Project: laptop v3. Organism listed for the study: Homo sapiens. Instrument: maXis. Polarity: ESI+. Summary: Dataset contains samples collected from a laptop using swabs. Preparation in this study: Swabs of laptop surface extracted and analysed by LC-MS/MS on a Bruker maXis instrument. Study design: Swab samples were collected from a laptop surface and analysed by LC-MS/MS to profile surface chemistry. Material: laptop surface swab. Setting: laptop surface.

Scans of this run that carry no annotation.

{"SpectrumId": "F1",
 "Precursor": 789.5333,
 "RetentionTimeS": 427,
 "mz": [789.5301, 787.5278, 787.4999, 787.4803, 768.4316, 747.3831, 626.3199, 564.9846, 508.3146, 507.2763, 504.2921, 475.3257, 457.3354, 451.2640, 391.3556, 377.3177, 321.1483, 187.1500, 184.0723, 135.0788, 125.0110, 107.0855],
 "RelativeIntensity": [100, 5, 3, 5, 5, 4, 3, 3, 3, 12, 4, 5, 4, 3, 4, 3, 3, 4, 5, 4, 4, 6]}

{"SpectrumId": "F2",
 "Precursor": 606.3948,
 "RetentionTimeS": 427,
 "mz": [606.3963, 604.4398, 604.3867, 603.4341, 603.3260, 582.5464, 568.3627, 567.3624, 565.3600, 545.3671, 535.3768, 505.3562, 415.3516, 299.2720, 255.2067, 252.1251, 225.1490, 206.1146, 177.0901, 157.0678, 147.0810, 134.9692],
 "RelativeIntensity": [100, 23, 18, 65, 20, 10, 14, 35, 12, 11, 11, 15, 10, 11, 13, 11, 21, 12, 12, 11, 12, 12]}

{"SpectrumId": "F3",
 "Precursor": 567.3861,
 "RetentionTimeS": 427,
 "mz": [567.3783, 565.3501, 520.2651, 508.3595, 507.3870, 507.3456, 479.0721, 381.3573, 355.8276, 313.3667, 283.1157, 277.0839, 255.1273, 253.1839, 223.1327, 210.1222, 192.1119, 178.1024, 167.1075, 141.0923, 140.9931, 109.1038],
 "RelativeIntensity": [100, 26, 9, 10, 16, 19, 11, 9, 11, 9, 12, 9, 9, 9, 15, 12, 10, 10, 9, 9, 11, 11]}

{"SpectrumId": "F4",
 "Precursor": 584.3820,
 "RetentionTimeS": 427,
 "mz": [584.3812, 582.3663, 581.3792, 569.4009, 563.3740, 515.3644, 505.4135, 483.3698, 470.3350, 405.3136, 320.2580, 315.1552, 273.1752, 261.1492, 259.1323, 243.0916, 237.1599, 229.1757, 227.1248, 149.1369, 142.8671, 133.9753],
 "RelativeIntensity": [100, 7, 7, 4, 3, 4, 3, 6, 3, 4, 3, 4, 3, 4, 3, 3, 4, 4, 5, 3, 3, 3]}

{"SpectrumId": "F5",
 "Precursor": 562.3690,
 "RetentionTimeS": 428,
 "mz": [562.3676, 560.4672, 560.4064, 560.3668, 559.4092, 559.1347, 542.4215, 513.4329, 448.5237, 364.9323, 362.7816, 351.2940, 350.2747, 307.1072, 295.2260, 261.1483, 249.1437, 233.1176, 193.1687, 187.1035, 165.0750, 136.0686],
 "RelativeIntensity": [100, 3, 7, 3, 9, 4, 3, 3, 3, 3, 3, 3, 5, 3, 3, 6, 4, 4, 3, 3, 3, 3]}

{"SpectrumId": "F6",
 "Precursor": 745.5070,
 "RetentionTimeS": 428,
 "mz": [745.5049, 743.5526, 743.4643, 742.4540, 587.3793, 549.3954, 507.3012, 505.2341, 469.2422, 445.2843, 445.2513, 419.2315, 403.2602, 402.2339, 387.2158, 361.2396, 279.1662, 253.1045, 250.1646, 231.7822, 209.1315, 117.0272],
 "RelativeIntensity": [100, 9, 6, 6, 6, 7, 7, 9, 6, 8, 7, 9, 8, 6, 6, 6, 9, 6, 6, 7, 6, 6]}

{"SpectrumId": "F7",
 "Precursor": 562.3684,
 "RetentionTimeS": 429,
 "mz": [562.3687, 560.4152, 559.4120, 516.8366, 501.3718, 459.2421, 447.3117, 405.2891, 367.3296, 359.2165, 307.2224, 303.0609, 302.1062, 283.1508, 281.1370, 261.1472, 234.1031, 233.1088, 226.9456, 218.0885, 207.1332, 135.0869],
 "RelativeIntensity": [100, 51, 48, 6, 5, 5, 5, 7, 6, 9, 7, 5, 5, 5, 5, 11, 5, 7, 7, 6, 5, 5]}

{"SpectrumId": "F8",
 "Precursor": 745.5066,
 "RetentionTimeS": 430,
 "mz": [745.5123, 743.4991, 742.4802, 741.5082, 731.4417, 688.4751, 676.4282, 588.4402, 431.2777, 419.2594, 419.2326, 417.2182, 411.3729, 401.2997, 401.2285, 391.2215, 359.2565, 311.2368, 307.1860, 287.0921, 107.0846, 95.0904],
 "RelativeIntensity": [100, 24, 21, 26, 21, 21, 20, 21, 21, 27, 21, 29, 26, 26, 25, 22, 40, 21, 23, 24, 22, 20]}

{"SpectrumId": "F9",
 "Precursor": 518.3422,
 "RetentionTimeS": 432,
 "mz": [518.3417, 516.3872, 516.3299, 515.7657, 515.3858, 513.7264, 477.1323, 476.4035, 352.2800, 333.2007, 321.2423, 317.1689, 313.2639, 255.2255, 248.1253, 223.1540, 209.0802, 189.1355, 175.1113, 161.1032, 137.1355, 91.0573],
 "RelativeIntensity": [100, 38, 21, 5, 58, 5, 6, 6, 6, 6, 11, 8, 6, 6, 14, 7, 6, 5, 7, 6, 6, 5]}

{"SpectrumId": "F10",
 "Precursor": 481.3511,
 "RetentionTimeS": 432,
 "mz": [481.3466, 479.3744, 479.3377, 479.3063, 443.3355, 387.3294, 327.2994, 326.2713, 285.2326, 269.2353, 216.0581, 195.1444, 167.0695, 159.1204, 158.0711, 148.0858, 147.1142, 133.0675, 119.0872, 109.0929, 102.0950, 95.0858],
 "RelativeIntensity": [100, 16, 16, 16, 14, 11, 12, 11, 11, 12, 13, 12, 13, 13, 11, 11, 15, 14, 14, 13, 12, 14]}

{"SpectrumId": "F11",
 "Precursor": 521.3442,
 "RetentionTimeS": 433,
 "mz": [521.3444, 519.3631, 519.2939, 518.8452, 517.4558, 512.9781, 349.2556, 314.2775, 313.2667, 287.0455, 229.1165, 212.1005, 211.1006, 210.0794, 209.0773, 203.1416, 177.1268, 132.0852, 132.0212, 123.0782, 95.0787, 93.0651],
 "RelativeIntensity": [100, 15, 9, 15, 6, 6, 6, 14, 20, 6, 7, 10, 6, 8, 41, 10, 6, 7, 7, 8, 6, 7]}

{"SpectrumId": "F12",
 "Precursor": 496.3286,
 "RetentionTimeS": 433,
 "mz": [496.3307, 494.3701, 493.3630, 481.3533, 451.2355, 439.3519, 431.6828, 424.6794, 377.2639, 314.2772, 313.2711, 289.1348, 259.1652, 243.1235, 225.1173, 169.0872, 165.1183, 161.1319, 137.1354, 123.0800, 123.0442, 110.0065],
 "RelativeIntensity": [100, 10, 11, 7, 5, 5, 5, 5, 7, 6, 14, 5, 7, 11, 6, 8, 5, 5, 5, 8, 5, 5]}

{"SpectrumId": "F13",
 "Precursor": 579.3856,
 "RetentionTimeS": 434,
 "mz": [579.3886, 577.4023, 576.3967, 559.3917, 529.7094, 485.3199, 469.3582, 436.3102, 366.8874, 363.2058, 339.2350, 314.2743, 313.2752, 269.1275, 269.0996, 268.1207, 267.1200, 211.0584, 199.1565, 171.1147, 153.0266, 103.0738],
 "RelativeIntensity": [100, 37, 24, 12, 12, 14, 12, 12, 12, 13, 12, 12, 23, 16, 22, 21, 74, 14, 14, 29, 14, 13]}

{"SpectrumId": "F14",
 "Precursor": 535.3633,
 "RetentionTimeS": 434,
 "mz": [535.3587, 533.3445, 532.3610, 495.3375, 450.2476, 393.1942, 335.1781, 333.2077, 302.9672, 297.9863, 289.3106, 264.1852, 263.1537, 261.1011, 213.0984, 212.0923, 193.1210, 183.1720, 155.0132, 153.1275, 145.1122, 91.0560],
 "RelativeIntensity": [100, 39, 11, 10, 11, 10, 12, 10, 12, 11, 12, 13, 11, 12, 10, 10, 11, 10, 10, 11, 13, 11]}

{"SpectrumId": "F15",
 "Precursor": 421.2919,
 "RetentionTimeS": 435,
 "mz": [421.2894, 419.3035, 419.1488, 337.2418, 332.9645, 321.1619, 311.2224, 287.1971, 249.1119, 239.1757, 217.2024, 212.8837, 179.1013, 173.1347, 161.1345, 143.0784, 135.1377, 133.1041, 125.0553, 123.0795, 115.0585, 107.0894],
 "RelativeIntensity": [100, 8, 9, 10, 15, 9, 10, 10, 8, 9, 15, 15, 8, 9, 10, 9, 10, 8, 10, 12, 10, 9]}

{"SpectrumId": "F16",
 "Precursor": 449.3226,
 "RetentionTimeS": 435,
 "mz": [449.3224, 446.3277, 393.2455, 385.9449, 375.7426, 375.2918, 347.2591, 281.1898, 274.1484, 264.1884, 230.1984, 187.1613, 165.1311, 159.0852, 143.0047, 123.0619, 121.1042, 119.0862, 116.0289, 108.0609, 107.0843, 57.9197],
 "RelativeIntensity": [100, 10, 6, 5, 5, 7, 5, 5, 7, 5, 6, 9, 5, 6, 6, 6, 6, 6, 5, 5, 6, 7]}

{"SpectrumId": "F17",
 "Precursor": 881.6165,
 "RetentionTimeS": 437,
 "mz": [881.6185, 879.5640, 878.5841, 877.6628, 861.6335, 545.3307, 524.3618, 523.3616, 522.3378, 521.3435, 481.2942, 453.3125, 414.1809, 383.3246, 365.2974, 361.2559, 335.2049, 335.1748, 227.0955, 203.0625, 165.0929, 119.0863],
 "RelativeIntensity": [100, 8, 13, 10, 8, 13, 9, 19, 10, 11, 8, 8, 8, 7, 8, 9, 8, 8, 8, 8, 8, 11]}

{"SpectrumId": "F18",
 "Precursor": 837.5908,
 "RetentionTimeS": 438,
 "mz": [837.5914, 836.0292, 835.5732, 833.5532, 665.4302, 577.3317, 523.3597, 521.3278, 479.2595, 439.3529, 431.7582, 430.1895, 423.4396, 417.2670, 405.2858, 365.1818, 347.2028, 306.2372, 219.8604, 187.1120, 184.0706, 155.0706],
 "RelativeIntensity": [100, 4, 5, 4, 4, 4, 4, 3, 4, 4, 4, 4, 3, 4, 3, 7, 3, 4, 3, 4, 5, 4]}

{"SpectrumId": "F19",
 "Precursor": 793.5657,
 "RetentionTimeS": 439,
 "mz": [793.5651, 791.5146, 790.5163, 789.5182, 659.4095, 593.4197, 499.2698, 410.3936, 337.1158, 293.2127, 237.1292, 233.0648, 225.1131, 221.1476, 201.1586, 184.0739, 148.0835, 135.1194, 125.1333, 123.0841, 88.0136, 85.0466],
 "RelativeIntensity": [100, 5, 2, 4, 2, 2, 4, 2, 2, 2, 2, 2, 3, 3, 3, 4, 2, 4, 2, 2, 2, 2]}

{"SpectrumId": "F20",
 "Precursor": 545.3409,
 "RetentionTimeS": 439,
 "mz": [545.3445, 543.3860, 543.3301, 507.6646, 457.3097, 317.1834, 309.2440, 307.0981, 289.1006, 287.2953, 267.1181, 265.1464, 233.1195, 233.0752, 224.0820, 178.0944, 169.1961, 156.0874, 133.9269, 129.0158, 119.0885, 90.0740],
 "RelativeIntensity": [100, 34, 18, 18, 21, 21, 19, 18, 60, 21, 17, 23, 35, 50, 20, 21, 20, 18, 20, 18, 21, 21]}

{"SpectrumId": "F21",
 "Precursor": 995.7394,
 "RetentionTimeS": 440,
 "mz": [993.7780, 993.7210, 993.6366, 991.7167, 991.6562, 549.4193, 549.3796, 545.3492, 525.3646, 524.3629, 523.3600, 522.3466, 521.3444, 495.3676, 481.2910, 409.1859, 319.1876, 313.2773, 303.7816, 281.2102, 226.9510, 203.1109],
 "RelativeIntensity": [11, 10, 14, 10, 14, 10, 20, 14, 10, 26, 100, 15, 16, 19, 11, 10, 13, 15, 11, 10, 11, 10]}

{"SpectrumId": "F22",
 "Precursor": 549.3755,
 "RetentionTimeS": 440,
 "mz": [549.3713, 547.3558, 547.3066, 514.8494, 465.3005, 431.2825, 402.2962, 351.2097, 295.1578, 281.1734, 268.1238, 257.1065, 233.1198, 221.0706, 212.0983, 211.0910, 209.1344, 203.0114, 191.1097, 173.0975, 165.0903, 131.0611],
 "RelativeIntensity": [100, 38, 14, 12, 13, 12, 10, 10, 12, 11, 10, 11, 10, 10, 10, 19, 13, 10, 10, 10, 13, 14]}

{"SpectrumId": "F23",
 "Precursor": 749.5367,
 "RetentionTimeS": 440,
 "mz": [749.5354, 747.5491, 747.4821, 746.5187, 745.5254, 564.3319, 519.2490, 461.3112, 420.2437, 419.2290, 414.6909, 401.2279, 377.3019, 325.1660, 310.1256, 269.0853, 267.1154, 241.1080, 170.9127, 145.1003, 127.0401, 119.0972],
 "RelativeIntensity": [100, 3, 9, 3, 3, 3, 2, 3, 5, 2, 2, 3, 3, 2, 2, 2, 2, 2, 2, 2, 2, 2]}

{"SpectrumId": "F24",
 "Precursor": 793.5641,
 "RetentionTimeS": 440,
 "mz": [793.5572, 791.5214, 791.0367, 790.5107, 789.5247, 773.4516, 707.5248, 679.4312, 593.4144, 559.3591, 549.7825, 534.3929, 501.2758, 495.3623, 449.3212, 438.3233, 281.2401, 278.1671, 209.1402, 195.0944, 193.1229, 184.0737],
 "RelativeIntensity": [100, 21, 11, 15, 11, 9, 9, 8, 11, 11, 8, 8, 10, 9, 17, 9, 9, 10, 9, 8, 10, 12]}

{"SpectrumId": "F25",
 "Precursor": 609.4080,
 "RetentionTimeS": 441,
 "mz": [609.4091, 607.4060, 606.4187, 491.3670, 485.3334, 452.2798, 421.3611, 363.2250, 350.1819, 341.9658, 293.1830, 277.2160, 266.1704, 265.1916, 235.1732, 227.1224, 173.1309, 167.0405, 164.1231, 139.0798, 131.0953, 115.0564],
 "RelativeIntensity": [100, 40, 15, 12, 12, 11, 17, 13, 11, 12, 11, 12, 12, 13, 13, 12, 11, 11, 11, 11, 11, 12]}

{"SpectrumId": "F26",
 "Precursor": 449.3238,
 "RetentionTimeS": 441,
 "mz": [449.3255, 431.3076, 410.3508, 401.2959, 332.2107, 317.2401, 292.1966, 274.8144, 269.1906, 261.9440, 212.1650, 201.1289, 185.1395, 175.1529, 157.1126, 148.1222, 146.1155, 146.0599, 133.1227, 124.1254, 103.8973, 75.9231],
 "RelativeIntensity": [100, 2, 2, 3, 3, 3, 2, 2, 3, 2, 2, 2, 2, 2, 2, 2, 3, 2, 3, 3, 2, 3]}

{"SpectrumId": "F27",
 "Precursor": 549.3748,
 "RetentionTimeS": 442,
 "mz": [549.3757, 547.3613, 542.6397, 504.3410, 497.9750, 380.7982, 365.7271, 352.2504, 339.2870, 313.2640, 293.1424, 281.1402, 267.1155, 237.1261, 223.1037, 220.1404, 211.0880, 211.0253, 203.1782, 149.1308, 131.0908, 107.0834],
 "RelativeIntensity": [100, 29, 5, 4, 5, 6, 5, 4, 5, 5, 5, 5, 4, 5, 6, 6, 5, 4, 5, 4, 5, 4]}

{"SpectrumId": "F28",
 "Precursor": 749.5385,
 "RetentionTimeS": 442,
 "mz": [749.5321, 747.5120, 747.4893, 746.5181, 745.4712, 707.4693, 644.0258, 505.3524, 479.2373, 477.2499, 449.3123, 447.2481, 421.0447, 377.2403, 373.2649, 315.1221, 307.1598, 281.1535, 274.1917, 271.1172, 187.1526, 95.0827],
 "RelativeIntensity": [100, 39, 28, 18, 11, 10, 11, 18, 10, 11, 14, 9, 10, 14, 10, 9, 10, 10, 10, 11, 9, 10]}

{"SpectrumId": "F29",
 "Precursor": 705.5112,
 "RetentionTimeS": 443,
 "mz": [705.5128, 703.9277, 703.5087, 703.4701, 702.4910, 702.4181, 663.4550, 429.2327, 423.2127, 419.2512, 401.2353, 378.2519, 365.2063, 349.2041, 347.1744, 314.2825, 289.0990, 211.0905, 194.1236, 147.1175, 137.1006, 135.0778],
 "RelativeIntensity": [100, 4, 12, 22, 6, 8, 5, 4, 5, 5, 7, 4, 4, 4, 7, 4, 5, 7, 4, 7, 4, 4]}

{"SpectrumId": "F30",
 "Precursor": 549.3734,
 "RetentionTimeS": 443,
 "mz": [549.3753, 547.3876, 547.3618, 512.3755, 495.3008, 478.3714, 419.2960, 399.7359, 378.9886, 291.1482, 249.1436, 235.0912, 212.9682, 195.1056, 189.1602, 182.9005, 180.1090, 157.1027, 135.1171, 109.0286, 105.0722, 93.0768],
 "RelativeIntensity": [100, 19, 16, 9, 12, 9, 10, 10, 10, 10, 9, 10, 10, 10, 10, 10, 10, 11, 12, 21, 11, 12]}

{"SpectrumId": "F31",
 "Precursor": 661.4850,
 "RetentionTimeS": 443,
 "mz": [661.4883, 659.4381, 659.2881, 658.4339, 639.5623, 506.3481, 389.2239, 361.2264, 345.2223, 337.1729, 333.2046, 333.1598, 333.0630, 331.1411, 319.1841, 305.1745, 242.1128, 237.1506, 209.0812, 192.0622, 185.1152, 131.0817],
 "RelativeIntensity": [100, 9, 3, 4, 3, 3, 3, 3, 3, 3, 3, 4, 3, 4, 4, 3, 3, 3, 4, 3, 3, 3]}

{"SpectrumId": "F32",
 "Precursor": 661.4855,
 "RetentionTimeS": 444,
 "mz": [661.4836, 659.4438, 658.4376, 641.4394, 545.3529, 505.3596, 409.2181, 407.2373, 383.2506, 363.1494, 361.2295, 335.1844, 334.1683, 333.1647, 331.1517, 330.1552, 317.1716, 305.1736, 235.1035, 227.1375, 217.0854, 193.0942],
 "RelativeIntensity": [100, 6, 3, 5, 2, 4, 2, 2, 2, 2, 3, 3, 3, 4, 4, 3, 3, 2, 2, 3, 2, 2]}

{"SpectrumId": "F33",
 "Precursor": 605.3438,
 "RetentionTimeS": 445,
 "mz": [603.4135, 602.4212, 505.3462, 451.3374, 425.3382, 397.4133, 397.1359, 365.1208, 349.1657, 345.0582, 333.1582, 289.1491, 251.1313, 249.1467, 225.1698, 197.1274, 195.0961, 186.1257, 173.0924, 157.0987, 135.1124, 117.0810],
 "RelativeIntensity": [100, 38, 68, 56, 54, 41, 44, 37, 49, 36, 60, 50, 38, 58, 37, 37, 38, 39, 37, 39, 46, 37]}

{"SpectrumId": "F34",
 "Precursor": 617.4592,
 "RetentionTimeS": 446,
 "mz": [617.4586, 615.4212, 603.2841, 597.3818, 564.3320, 479.3359, 393.3602, 363.2162, 347.2156, 319.1897, 317.1743, 306.1637, 279.2228, 235.0909, 225.1846, 225.1160, 217.1205, 174.0965, 145.1363, 121.0999, 111.1169, 107.0902],
 "RelativeIntensity": [100, 8, 2, 3, 2, 3, 2, 4, 5, 2, 11, 2, 2, 2, 2, 2, 2, 3, 2, 4, 2, 2]}

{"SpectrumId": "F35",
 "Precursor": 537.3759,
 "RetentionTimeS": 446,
 "mz": [537.3735, 535.4600, 535.3610, 497.3315, 475.3141, 453.3335, 313.2673, 279.1596, 255.1715, 248.0305, 239.2343, 235.1797, 235.1397, 228.0314, 227.1100, 209.1172, 209.0947, 179.1121, 133.9545, 131.0930, 109.0991, 107.9535],
 "RelativeIntensity": [100, 10, 19, 10, 14, 8, 13, 11, 8, 8, 8, 8, 8, 8, 8, 8, 9, 10, 9, 8, 9, 10]}

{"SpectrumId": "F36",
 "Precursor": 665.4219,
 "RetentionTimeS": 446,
 "mz": [665.4285, 663.4714, 663.4512, 662.4774, 661.4872, 597.4073, 506.3643, 505.3488, 491.3311, 477.3208, 469.3305, 409.1843, 363.2061, 239.1790, 235.0909, 227.1260, 225.1130, 211.1030, 203.1049, 191.1757, 177.1269, 151.0797],
 "RelativeIntensity": [100, 25, 20, 20, 8, 9, 9, 11, 8, 11, 7, 24, 7, 6, 10, 10, 8, 8, 6, 6, 8, 9]}

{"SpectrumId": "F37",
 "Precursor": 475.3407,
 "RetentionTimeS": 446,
 "mz": [475.3392, 473.3290, 414.3791, 370.2281, 358.2809, 357.2353, 314.1237, 297.2592, 271.2425, 235.1245, 213.1277, 195.0638, 187.0750, 184.8013, 163.9527, 135.1193, 131.9642, 121.0321, 110.0275, 109.0991, 105.0741, 95.0458],
 "RelativeIntensity": [100, 11, 12, 13, 11, 11, 9, 10, 10, 12, 10, 10, 11, 10, 13, 10, 14, 10, 11, 11, 11, 11]}

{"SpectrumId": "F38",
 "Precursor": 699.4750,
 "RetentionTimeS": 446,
 "mz": [699.4760, 697.4675, 696.4680, 695.4659, 685.4469, 542.4354, 529.2610, 447.2585, 445.2374, 443.2241, 403.2353, 402.2298, 401.2295, 300.1565, 237.1045, 227.1280, 192.1255, 184.8878, 171.0977, 163.0882, 139.1103, 97.1041],
 "RelativeIntensity": [100, 23, 7, 11, 7, 5, 5, 5, 6, 4, 8, 12, 15, 5, 4, 8, 4, 5, 5, 4, 5, 4]}

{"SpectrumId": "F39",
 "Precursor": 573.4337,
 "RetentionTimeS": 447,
 "mz": [573.4341, 571.3686, 570.6137, 570.4008, 554.7974, 529.3257, 516.6155, 504.3767, 493.1719, 491.1778, 476.3337, 456.0561, 454.2318, 374.2991, 361.2816, 259.1258, 258.7290, 228.9874, 217.1587, 205.0852, 131.0840, 125.0965],
 "RelativeIntensity": [100, 4, 2, 2, 3, 2, 2, 2, 2, 2, 2, 2, 2, 2, 2, 2, 2, 2, 2, 2, 2, 2]}

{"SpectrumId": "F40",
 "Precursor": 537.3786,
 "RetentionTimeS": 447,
 "mz": [537.3745, 535.3621, 534.3836, 495.3763, 305.2911, 277.1367, 245.1335, 239.1637, 214.1713, 211.1322, 211.0954, 210.1020, 209.0773, 189.0891, 169.0978, 162.1019, 158.9650, 125.0977, 123.0841, 121.1043, 110.0672, 99.1231],
 "RelativeIntensity": [100, 46, 13, 11, 10, 10, 12, 11, 12, 12, 40, 11, 11, 10, 13, 11, 10, 11, 12, 10, 10, 10]}

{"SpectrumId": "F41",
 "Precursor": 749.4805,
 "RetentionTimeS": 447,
 "mz": [749.4852, 747.5461, 747.4976, 746.9766, 746.5139, 745.5109, 731.4966, 635.4394, 561.3740, 519.3627, 505.3535, 493.2483, 419.2344, 401.2322, 350.2416, 301.2187, 237.0342, 209.1259, 155.0704, 149.0919, 123.0885, 98.1081],
 "RelativeIntensity": [100, 17, 35, 17, 16, 12, 20, 12, 24, 12, 17, 13, 14, 16, 11, 11, 12, 13, 12, 12, 12, 11]}

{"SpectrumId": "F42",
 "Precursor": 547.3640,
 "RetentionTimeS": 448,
 "mz": [547.3615, 545.4160, 545.3358, 499.3116, 463.3596, 392.3002, 319.2835, 293.1418, 265.1367, 247.1232, 237.1074, 236.1065, 235.0938, 233.1195, 206.2373, 197.9771, 195.2195, 177.1350, 157.0977, 138.8900, 48.0607, 45.9745],
 "RelativeIntensity": [100, 13, 15, 11, 11, 12, 11, 17, 12, 12, 13, 12, 15, 11, 12, 12, 12, 12, 11, 12, 13, 12]}

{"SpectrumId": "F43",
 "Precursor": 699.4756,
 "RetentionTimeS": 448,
 "mz": [699.4747, 697.4659, 696.4725, 696.4238, 695.4691, 683.4878, 633.4285, 483.3703, 445.2429, 413.3776, 403.2384, 402.2389, 401.2282, 399.2073, 313.2764, 227.1600, 227.1230, 226.9478, 223.0948, 203.1362, 171.1035, 155.1016],
 "RelativeIntensity": [100, 13, 6, 5, 12, 6, 6, 8, 8, 7, 5, 8, 34, 5, 5, 7, 6, 5, 6, 6, 6, 5]}

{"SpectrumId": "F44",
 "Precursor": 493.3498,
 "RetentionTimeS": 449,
 "mz": [493.3468, 490.3107, 455.3116, 454.3359, 453.3311, 393.0096, 335.9144, 301.0670, 299.1516, 243.1691, 238.1194, 237.1061, 207.0578, 205.1991, 201.1600, 195.0974, 194.1153, 177.1218, 148.0811, 132.0945, 121.0626, 109.0950],
 "RelativeIntensity": [35, 7, 8, 37, 100, 9, 7, 7, 7, 6, 9, 6, 6, 7, 7, 7, 8, 6, 6, 6, 7, 7]}

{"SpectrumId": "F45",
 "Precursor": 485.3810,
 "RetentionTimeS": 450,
 "mz": [485.3806, 483.4735, 483.3924, 483.3191, 451.3120, 437.3456, 437.0504, 423.4554, 420.8324, 403.2701, 391.1665, 376.8347, 367.9856, 360.9622, 248.0994, 233.1163, 231.1652, 158.0862, 143.9815, 123.0466, 119.0777, 93.0691],
 "RelativeIntensity": [100, 2, 2, 2, 2, 2, 2, 2, 2, 2, 2, 2, 2, 3, 2, 2, 2, 2, 2, 2, 2, 2]}

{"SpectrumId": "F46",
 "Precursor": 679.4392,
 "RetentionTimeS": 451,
 "mz": [679.4391, 677.4948, 677.4387, 676.4780, 676.4371, 507.3598, 506.3504, 505.3501, 492.3351, 491.3352, 483.3762, 424.2064, 423.1974, 352.1831, 227.1271, 213.1136, 211.0949, 209.0773, 197.0770, 195.1000, 171.0999, 157.0904],
 "RelativeIntensity": [100, 6, 9, 4, 3, 3, 4, 9, 4, 12, 4, 2, 11, 2, 5, 3, 9, 4, 4, 3, 3, 3]}

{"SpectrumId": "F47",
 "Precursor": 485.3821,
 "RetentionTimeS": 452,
 "mz": [485.3782, 483.3367, 483.2811, 446.3064, 438.4857, 418.3882, 350.2973, 349.2763, 299.2546, 251.0524, 234.1102, 210.1182, 209.1172, 191.1102, 171.1104, 168.1140, 167.1819, 167.1024, 161.1285, 150.0598, 149.0893, 139.0705],
 "RelativeIntensity": [100, 41, 15, 13, 13, 15, 14, 14, 16, 15, 14, 16, 34, 15, 14, 17, 16, 17, 17, 14, 16, 13]}

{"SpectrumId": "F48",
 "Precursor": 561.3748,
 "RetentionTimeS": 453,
 "mz": [561.3759, 559.3908, 445.2869, 411.3754, 381.1823, 341.3064, 335.2576, 309.1635, 305.1694, 305.1342, 263.1619, 250.1143, 249.1084, 234.0768, 233.1168, 233.0678, 211.8986, 177.8051, 151.1482, 121.1109, 120.0976, 107.0504],
 "RelativeIntensity": [100, 22, 10, 10, 11, 10, 10, 10, 16, 37, 20, 19, 67, 10, 16, 18, 10, 12, 10, 11, 12, 11]}

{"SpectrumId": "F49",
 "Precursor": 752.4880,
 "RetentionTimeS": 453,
 "mz": [752.4941, 750.4938, 749.4836, 748.5360, 748.4722, 737.8289, 681.5842, 671.4003, 564.3652, 524.3519, 487.3377, 453.4013, 425.2209, 370.2511, 365.2669, 335.2537, 331.1929, 313.2863, 274.2212, 246.0676, 227.1255, 181.0923],
 "RelativeIntensity": [100, 26, 34, 13, 11, 6, 5, 6, 6, 6, 6, 5, 6, 6, 5, 7, 6, 5, 5, 5, 6, 6]}

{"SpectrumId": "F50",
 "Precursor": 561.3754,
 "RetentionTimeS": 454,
 "mz": [561.3763, 559.4438, 559.3961, 524.3867, 493.3573, 398.3532, 390.2977, 377.2208, 349.2797, 313.2689, 306.1387, 305.1364, 291.1809, 263.1645, 249.1105, 235.1356, 234.1223, 233.1160, 209.1230, 200.2555, 173.1270, 134.1156],
 "RelativeIntensity": [100, 3, 4, 3, 3, 2, 2, 2, 4, 6, 2, 9, 3, 6, 18, 3, 2, 4, 3, 3, 2, 3]}

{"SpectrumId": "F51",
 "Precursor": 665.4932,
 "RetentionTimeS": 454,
 "mz": [665.4932, 663.4632, 663.4468, 662.7388, 662.4622, 635.5551, 523.3687, 490.3361, 447.3250, 435.1151, 409.2503, 354.2338, 353.2290, 336.1912, 335.1770, 333.2479, 320.2043, 199.1511, 173.0956, 137.0656, 128.0620, 121.1043],
 "RelativeIntensity": [100, 16, 9, 4, 13, 4, 4, 4, 4, 4, 9, 6, 15, 4, 4, 4, 4, 4, 4, 4, 4, 4]}

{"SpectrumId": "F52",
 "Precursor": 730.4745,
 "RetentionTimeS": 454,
 "mz": [730.4779, 728.5002, 727.5577, 727.5140, 727.4570, 726.4825, 698.5192, 694.6826, 666.4926, 665.4973, 539.3888, 471.2532, 446.9837, 403.2528, 401.2339, 345.2186, 333.1862, 292.1488, 263.0296, 195.1012, 108.9205, 102.0729],
 "RelativeIntensity": [100, 21, 3, 4, 4, 3, 3, 3, 8, 10, 3, 3, 3, 5, 4, 3, 3, 4, 3, 3, 3, 3]}

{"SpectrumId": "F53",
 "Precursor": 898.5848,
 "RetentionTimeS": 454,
 "mz": [898.5837, 896.5889, 895.5997, 646.3741, 644.3693, 625.2448, 575.3769, 533.3729, 520.3961, 510.3247, 506.3567, 505.3530, 494.3381, 457.2542, 452.3433, 365.0978, 348.1062, 335.1929, 259.1288, 257.1926, 201.0639, 96.0917],
 "RelativeIntensity": [100, 5, 9, 7, 6, 5, 8, 7, 5, 5, 6, 13, 7, 6, 6, 7, 6, 5, 5, 5, 6, 5]}

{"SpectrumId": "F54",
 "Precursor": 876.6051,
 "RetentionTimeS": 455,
 "mz": [876.5966, 873.5682, 872.5452, 857.5660, 696.5479, 549.3770, 536.5143, 534.4879, 517.4766, 516.4751, 505.3514, 451.3299, 445.2491, 401.9333, 280.2657, 272.2600, 265.9671, 263.2539, 262.2544, 251.2446, 250.2543, 149.9964],
 "RelativeIntensity": [11, 9, 8, 7, 15, 7, 8, 10, 14, 24, 10, 8, 7, 7, 7, 10, 8, 8, 100, 10, 18, 7]}

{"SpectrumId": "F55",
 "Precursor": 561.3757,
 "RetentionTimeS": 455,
 "mz": [561.3751, 559.3898, 558.4110, 525.4434, 351.3026, 330.8706, 313.0811, 307.1921, 307.1490, 305.1305, 298.3400, 283.3180, 283.1464, 267.1120, 259.1319, 250.1173, 249.1080, 233.1132, 227.1223, 193.0802, 158.0735, 130.0885],
 "RelativeIntensity": [100, 7, 6, 4, 3, 4, 4, 4, 4, 6, 3, 4, 3, 3, 4, 4, 10, 3, 3, 3, 4, 3]}

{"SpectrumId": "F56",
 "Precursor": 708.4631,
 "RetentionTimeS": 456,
 "mz": [708.4622, 706.8898, 706.5945, 706.4634, 705.4597, 704.5055, 691.5305, 641.4566, 610.3867, 523.3531, 505.3446, 483.3665, 435.2380, 429.2716, 419.3281, 337.2894, 307.1894, 267.1250, 227.1252, 224.9607, 211.0922, 191.0931],
 "RelativeIntensity": [100, 3, 2, 9, 11, 3, 2, 2, 2, 2, 2, 3, 2, 2, 2, 2, 3, 3, 2, 2, 2, 3]}

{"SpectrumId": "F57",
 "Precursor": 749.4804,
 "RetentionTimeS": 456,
 "mz": [749.4791, 747.6429, 747.5179, 747.4615, 639.4760, 590.3565, 562.3809, 561.3757, 505.3476, 494.2310, 493.2382, 421.2139, 307.1564, 305.1393, 268.1223, 267.1176, 201.1286, 191.1099, 181.1228, 135.1146, 121.1055, 107.1018],
 "RelativeIntensity": [100, 4, 9, 5, 3, 4, 5, 11, 6, 5, 9, 4, 5, 4, 5, 20, 4, 4, 5, 4, 4, 4]}

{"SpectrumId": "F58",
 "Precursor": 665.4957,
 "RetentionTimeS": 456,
 "mz": [665.4927, 663.4609, 662.9529, 662.4512, 662.3647, 661.4623, 647.4431, 507.3661, 423.4755, 409.2585, 391.2488, 391.2078, 353.2285, 311.2970, 301.9988, 299.2165, 261.1107, 260.2150, 227.1287, 209.0735, 173.1210, 162.1346],
 "RelativeIntensity": [100, 23, 11, 13, 8, 7, 7, 10, 6, 15, 7, 7, 9, 7, 7, 7, 6, 7, 14, 7, 7, 7]}

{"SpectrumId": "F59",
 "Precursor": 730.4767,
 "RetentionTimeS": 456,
 "mz": [730.4735, 728.4954, 727.5050, 692.4830, 671.4451, 665.5007, 659.4416, 540.3854, 521.3801, 505.3559, 483.3650, 475.3534, 471.2515, 453.2494, 405.3049, 401.2237, 313.2711, 271.1834, 237.1534, 227.1265, 198.9518, 151.0845],
 "RelativeIntensity": [100, 95, 26, 12, 16, 16, 13, 18, 13, 11, 12, 20, 16, 15, 14, 20, 11, 16, 12, 18, 12, 12]}

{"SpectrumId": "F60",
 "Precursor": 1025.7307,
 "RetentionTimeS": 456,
 "mz": [1025.7289, 1023.6845, 684.0571, 673.2766, 605.8996, 589.4014, 563.3893, 560.3704, 537.3597, 535.3985, 505.3488, 501.3501, 499.3706, 493.2684, 471.2688, 403.2498, 367.2227, 360.7428, 265.9692, 233.1101, 131.0838, 107.0825],
 "RelativeIntensity": [100, 9, 6, 8, 6, 9, 7, 8, 7, 6, 10, 6, 7, 6, 7, 7, 8, 6, 6, 6, 6, 6]}

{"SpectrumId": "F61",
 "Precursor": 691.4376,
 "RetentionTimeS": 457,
 "mz": [691.4412, 689.4560, 688.9443, 687.9545, 687.4467, 533.3799, 506.3524, 505.3477, 504.3359, 503.3387, 503.3268, 436.2057, 435.2013, 434.2317, 433.2227, 361.2267, 227.1269, 211.0955, 210.0808, 209.0793, 125.1001, 124.0854],
 "RelativeIntensity": [100, 26, 6, 8, 16, 8, 14, 25, 11, 12, 15, 8, 16, 7, 7, 7, 8, 11, 7, 28, 7, 8]}

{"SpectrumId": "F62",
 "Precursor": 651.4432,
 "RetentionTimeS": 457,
 "mz": [651.4446, 649.4423, 648.4377, 628.7050, 586.4415, 585.4499, 585.4066, 519.3393, 465.3173, 396.1971, 395.2065, 393.1912, 387.2485, 365.1526, 359.2194, 343.1691, 309.1667, 223.1012, 211.0900, 197.0779, 163.1134, 125.0931],
 "RelativeIntensity": [100, 41, 8, 6, 6, 8, 12, 6, 10, 7, 30, 17, 6, 6, 8, 6, 6, 7, 11, 7, 7, 6]}

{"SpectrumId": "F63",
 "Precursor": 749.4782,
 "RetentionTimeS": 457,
 "mz": [749.4835, 747.5272, 747.4686, 745.5296, 686.4845, 686.4440, 664.9455, 664.4718, 664.4312, 617.4077, 506.3548, 505.3521, 493.2408, 491.3231, 478.3577, 387.2455, 363.2475, 301.0596, 268.1172, 267.1173, 171.0790, 129.9903],
 "RelativeIntensity": [100, 36, 41, 15, 21, 18, 13, 15, 14, 16, 17, 22, 17, 14, 13, 19, 13, 13, 15, 39, 13, 12]}
